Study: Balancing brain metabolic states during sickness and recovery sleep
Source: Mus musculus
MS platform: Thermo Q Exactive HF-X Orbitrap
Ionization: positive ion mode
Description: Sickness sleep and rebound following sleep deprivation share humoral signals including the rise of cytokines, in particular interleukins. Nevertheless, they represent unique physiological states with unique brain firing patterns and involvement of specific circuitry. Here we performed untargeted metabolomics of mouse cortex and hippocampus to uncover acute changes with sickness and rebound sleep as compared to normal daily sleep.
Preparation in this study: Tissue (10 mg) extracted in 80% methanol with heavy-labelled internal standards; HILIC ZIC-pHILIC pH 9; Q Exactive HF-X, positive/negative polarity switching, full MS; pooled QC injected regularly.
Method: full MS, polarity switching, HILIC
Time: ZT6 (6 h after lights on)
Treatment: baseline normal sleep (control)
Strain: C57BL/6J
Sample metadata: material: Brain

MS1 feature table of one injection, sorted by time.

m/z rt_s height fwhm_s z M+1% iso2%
442.2254 271 3.4e5 24 - - -
445.1642 271 2.4e5 34 - - -
419.3150 271 2.3e5 165 - - -
119.0674 271 1.7e5 12 - - -
285.3341 271 1.6e5 25 - - -
182.1386 271 1.3e5 28 - - -
197.1130 272 3.1e5 31 - - -
527.2658 272 2.4e5 26 - - -
136.0757 272 1.5e5 36 - - -
214.6958 272 1.4e5 14 - - -
207.0174 272 1.2e5 36 - - -
88.1120 272 1.2e5 39 - - -
135.1016 273 2.7e6 9 - - -
98.0712 273 1.9e6 8 - - -
112.0869 273 1.3e6 12 - - -
80.0494 273 1.2e6 26 - - -
139.0850 273 1.2e6 19 - - -
110.0712 273 8.8e5 8 - - -
126.1025 273 7.9e5 12 - - -
122.0712 273 7.0e5 5 - - -
97.0760 273 6.5e5 8 - - -
111.0916 273 4.3e5 12 - - -
163.0978 273 4.0e5 9 - - -
136.0870 273 3.7e5 12 - - -
583.2538 273 3.1e5 19 - - -
138.1024 273 2.5e5 9 - - -
139.0977 273 1.6e5 10 - - -
176.0925 273 1.5e5 9 - - -
281.1301 273 1.4e5 18 - - -
156.0767 273 1.3e5 8 - - -
446.1844 274 3.5e5 20 - - -
126.0913 274 1.3e5 36 - - -
112.0756 276 9.0e5 23 - - -
356.1540 276 3.4e5 21 - - -
405.1717 276 2.6e5 14 - - -
244.1225 276 2.5e5 17 - - -
203.0912 276 2.1e5 36 - - -
332.1851 276 2.0e5 249 - - -
113.0404 276 1.7e5 15 - - -
139.0874 276 1.6e5 19 - - -
143.0814 276 1.5e5 23 - - -
208.1273 276 1.3e5 65 - - -
85.0760 277 3.1e6 4 - - -
83.0603 277 2.4e6 15 - - -
423.1822 277 2.2e6 25 1 15 9
425.1989 277 1.6e6 20 1 17 -
101.0708 277 1.6e6 9 - - -
297.1700 277 1.6e6 21 1 11 43
319.0956 277 1.4e6 17 1 12 -
302.1254 277 1.2e6 18 - - -
103.0865 277 1.0e6 6 - - -
137.0676 277 1.0e6 10 - - -
241.2033 277 8.7e5 20 2 33 -
262.1330 277 8.4e5 19 1 10 -
284.3307 277 6.6e5 32 - - -
447.1807 277 5.8e5 20 - - -
119.0814 277 3.8e5 6 - - -
451.2449 277 3.6e5 18 - - -
186.0932 277 3.5e5 17 - - -
115.0865 277 3.0e5 16 - - -
101.0346 277 2.9e5 11 - - -
70.2837 277 2.4e5 20 - - -
70.2843 277 1.9e5 21 - - -
261.1207 277 1.7e5 46 - - -
167.0925 277 1.5e5 24 - - -
142.0611 277 1.2e5 8 - - -
263.1293 278 2.9e6 20 1 12 -
228.2320 278 2.5e6 20 1 12 -
245.1188 278 8.8e5 20 - - -
383.2066 278 8.8e5 24 - - -
424.2024 278 7.1e5 23 - - -
215.1084 278 4.9e5 21 - - -
277.1254 278 2.7e5 18 - - -
154.0915 278 2.6e5 25 - - -
463.1550 278 1.9e5 16 - - -
119.0596 278 1.8e5 20 - - -
582.2582 278 1.7e5 15 - - -
656.2517 278 1.5e5 19 - - -
383.1980 278 1.4e5 16 - - -
156.1382 278 1.3e5 176 - - -
145.0971 278 1.2e5 14 - - -
175.1090 278 1.2e5 18 - - -
125.0596 278 1.2e5 7 - - -
255.1435 279 1.8e6 20 - - -
318.0992 279 2.7e5 17 - - -
101.0513 279 2.0e5 25 - - -
269.0952 279 1.3e5 11 - - -
343.2950 279 1.2e5 83 - - -
195.1016 279 1.2e5 29 - - -
156.1116 280 2.7e5 20 - - -
161.1001 280 2.5e5 21 - - -
441.2292 280 1.8e5 21 - - -
281.1774 280 1.3e5 18 - - -
86.0600 281 1.4e6 24 - - -
102.0630 281 1.3e6 20 - - -
89.0597 281 8.9e5 24 - - -
84.0525 281 7.3e5 20 - - -
154.1110 281 3.6e5 18 - - -
154.1102 281 2.8e5 20 - - -
101.0616 281 2.4e5 10 - - -
